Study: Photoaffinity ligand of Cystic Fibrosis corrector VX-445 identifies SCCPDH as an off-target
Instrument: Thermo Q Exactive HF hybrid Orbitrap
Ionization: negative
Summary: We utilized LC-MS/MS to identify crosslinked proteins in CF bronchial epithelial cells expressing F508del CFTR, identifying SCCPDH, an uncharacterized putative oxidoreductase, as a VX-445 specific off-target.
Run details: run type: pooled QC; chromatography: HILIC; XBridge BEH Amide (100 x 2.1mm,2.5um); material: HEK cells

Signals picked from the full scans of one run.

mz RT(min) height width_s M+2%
862.390 6.02 2.9e4 6 -
998.364 6.03 2.6e4 3 -
328.084 6.03 2.5e4 8 -
112.962 6.03 3.6e4 4 -
963.866 6.06 2.6e4 2 -
929.333 6.07 3.8e4 6 -
895.880 6.07 3.4e4 9 -
759.370 6.08 8.1e4 12 -
895.342 6.08 4.9e4 8 -
113.007 6.08 5.2e4 5 -
827.893 6.08 3.6e4 10 -
112.989 6.09 1.6e5 11 -
112.981 6.09 1.3e5 9 -
112.688 6.09 6.7e4 3 -
113.282 6.09 5.3e4 3 -
112.964 6.09 4.8e4 6 -
696.391 6.09 3.4e4 11 -
300.992 6.09 2.7e4 7 -
657.956 6.10 7.9e4 11 -
657.388 6.10 5.3e4 8 -
657.421 6.10 4.3e4 9 -
951.835 6.10 3.3e4 6 -
1002.335 6.10 3.0e4 10 -
725.409 6.11 9.6e4 11 -
725.375 6.11 8.8e4 10 -
929.377 6.11 7.7e4 9 -
521.981 6.11 6.6e4 8 -
997.364 6.11 6.5e4 9 -
827.353 6.11 6.2e4 12 -
997.898 6.11 3.9e4 8 -
963.324 6.11 3.4e4 4 -
1042.820 6.11 2.8e4 5 -
996.825 6.12 1.7e5 11 -
962.831 6.12 1.6e5 8 -
622.892 6.12 1.4e5 11 -
793.398 6.12 1.4e5 9 -
895.384 6.12 1.1e5 10 -
589.969 6.12 8.2e4 10 -
1031.358 6.12 6.1e4 6 -
1042.150 6.12 3.2e4 10 -
928.837 6.13 2.3e5 11 -
894.843 6.13 2.0e5 10 -
827.394 6.13 1.2e5 9 -
725.943 6.13 1.0e5 10 -
1030.818 6.13 9.0e4 10 -
793.362 6.13 8.7e4 7 -
861.924 6.13 7.2e4 10 -
861.345 6.13 6.5e4 5 -
259.982 6.13 6.1e4 12 -
386.006 6.13 4.9e4 7 -
623.394 6.13 3.9e4 9 -
1019.487 6.13 3.6e4 6 -
974.163 6.13 3.4e4 7 -
84.991 6.13 2.8e4 6 -
793.898 6.13 2.7e4 8 -
1036.329 6.13 2.7e4 9 -
114.055 6.14 1.3e5 10 -
759.403 6.14 1.2e5 8 -
182.043 6.14 8.1e4 11 -
453.993 6.14 8.0e4 7 -
691.381 6.14 6.6e4 11 -
691.415 6.14 6.3e4 10 -
730.385 6.14 5.7e4 10 -
929.913 6.14 5.1e4 6 -
951.499 6.14 4.4e4 7 -
318.018 6.14 3.6e4 8 -
1042.499 6.14 3.2e4 6 -
725.911 6.14 3.2e4 8 -
895.918 6.14 2.5e4 10 -
793.933 6.15 9.1e4 11 -
963.371 6.15 7.0e4 9 -
590.903 6.15 4.0e4 13 -
968.341 6.15 3.0e4 12 -
1019.828 6.15 2.9e4 6 -
191.994 6.16 2.2e5 13 -
866.361 6.16 4.7e4 10 -
934.348 6.16 4.4e4 10 -
861.390 6.17 9.7e4 10 -
900.892 6.17 3.2e4 4 -
968.879 6.17 2.8e4 3 -
798.373 6.18 6.2e4 7 -
764.379 6.19 5.9e4 8 -
900.355 6.19 4.7e4 7 -
832.904 6.19 3.4e4 6 -
798.909 6.19 3.3e4 9 -
827.928 6.19 3.2e4 9 -
866.897 6.19 2.7e4 4 -
735.896 6.20 7.4e4 6 -
803.884 6.20 7.2e4 6 -
832.367 6.20 6.2e4 10 -
871.872 6.20 4.3e4 6 -
79.957 6.20 4.3e4 11 -
764.915 6.20 2.7e4 4 -
667.908 6.21 8.8e4 6 -
215.159 6.22 2.1e5 6 -
599.920 6.22 1.1e5 5 -
531.932 6.22 1.1e5 7 -
327.970 6.22 1.1e5 13 -
152.119 6.22 7.8e4 6 -
939.858 6.22 3.9e4 6 -
463.944 6.23 1.1e5 12 -
395.957 6.23 1.1e5 13 -
555.098 6.23 4.3e4 5 -
623.085 6.23 3.7e4 3 -
208.072 6.23 3.3e4 15 -
182.074 6.25 2.0e5 8 -
487.110 6.25 3.8e4 4 -
419.123 6.25 3.8e4 5 -
306.086 6.25 2.6e4 4 -
123.901 6.27 3.0e4 11 -
163.061 6.28 3.7e4 7 -
462.879 6.28 2.6e4 13 -
295.065 6.28 5.8e4 8 -
132.867 6.29 1.5e5 4 -
271.104 6.30 7.8e4 7 -
254.926 6.30 3.1e4 37 -
217.048 6.31 2.0e5 7 33
136.862 6.32 5.2e4 8 -
244.067 6.32 4.0e4 6 -
132.867 6.33 1.7e5 3 -
134.864 6.33 1.2e5 7 -
394.891 6.33 6.1e4 39 -
326.903 6.35 5.1e4 37 -
102.957 6.48 3.4e4 37 -
293.049 6.49 6.3e4 9 -
161.045 6.49 5.2e4 8 -
101.024 6.49 4.3e4 10 -
143.034 6.49 3.5e4 8 -
242.052 6.49 7.6e4 9 -
71.014 6.49 4.9e4 9 -
105.019 6.49 3.3e4 10 -
120.012 6.49 2.9e4 7 -
269.088 6.50 7.4e4 9 -
119.034 6.50 5.5e4 9 -
164.956 6.50 3.8e4 37 -
217.030 6.51 1.0e5 9 -
514.673 6.58 8.3e4 7 -
211.001 6.63 8.6e4 9 -
129.975 6.64 5.2e4 40 -
261.073 6.68 3.7e4 5 -
258.916 6.70 3.1e4 37 -
500.658 6.70 2.5e4 7 -
185.022 6.73 2.7e4 7 -
209.066 6.74 2.7e4 6 -
136.862 6.74 5.7e4 21 -
245.043 6.75 4.2e4 6 -
299.098 6.79 3.0e4 9 -
132.867 6.81 1.9e5 20 -
134.864 6.81 1.5e5 20 -
325.065 6.83 5.1e4 5 -
303.083 6.83 1.4e5 5 -
285.073 6.83 2.9e4 5 -
96.970 6.84 8.7e4 45 -
146.965 6.85 6.3e4 21 -
302.099 6.87 2.8e4 6 -
334.025 6.88 2.8e4 2 -
266.037 6.89 3.4e4 3 -
198.049 6.90 2.3e5 8 -
250.021 6.90 3.8e4 3 -
188.020 6.90 3.0e4 4 -
351.101 6.90 5.5e4 3 -
215.039 6.90 5.1e4 4 -
436.165 6.91 5.1e4 4 -
229.987 6.91 3.9e4 8 -
361.057 6.91 3.2e4 4 -
545.253 6.93 4.5e4 7 -
446.120 6.93 3.5e4 7 -
676.323 6.95 4.0e4 7 -
112.051 6.95 1.1e5 3 -
108.012 6.95 2.2e5 2 -
107.025 6.95 5.9e4 107 -
261.064 6.96 4.2e4 7 -
130.056 6.96 2.6e4 6 -
130.058 6.96 4.5e4 3 -
84.009 6.97 2.9e4 23 -
392.201 6.97 9.9e4 7 -
654.341 6.97 9.6e4 6 -
785.411 6.98 6.1e4 6 -
523.271 6.98 5.2e4 5 -
700.347 6.98 2.8e4 5 -
261.132 6.98 2.2e5 7 -
110.984 6.98 1.1e5 1 -
131.058 6.98 4.6e4 6 -
112.051 7.00 1.6e5 3 -
226.083 7.00 1.3e5 5 -
274.974 7.00 4.9e4 4 -
105.019 7.00 4.9e4 8 -
373.011 7.00 4.3e4 22 -
358.995 7.00 3.0e4 31 -
78.959 7.00 1.8e5 1 -
124.007 7.00 4.6e4 5 -
286.996 7.00 2.7e4 12 -
323.013 7.01 4.6e4 16 -
138.970 7.01 2.6e4 6 -
368.161 7.02 3.3e4 4 -
499.231 7.02 2.6e4 4 -
373.124 7.03 5.1e4 4 -
635.264 7.03 5.1e4 4 -
390.143 7.03 3.7e4 5 -
337.044 7.03 3.3e4 6 -
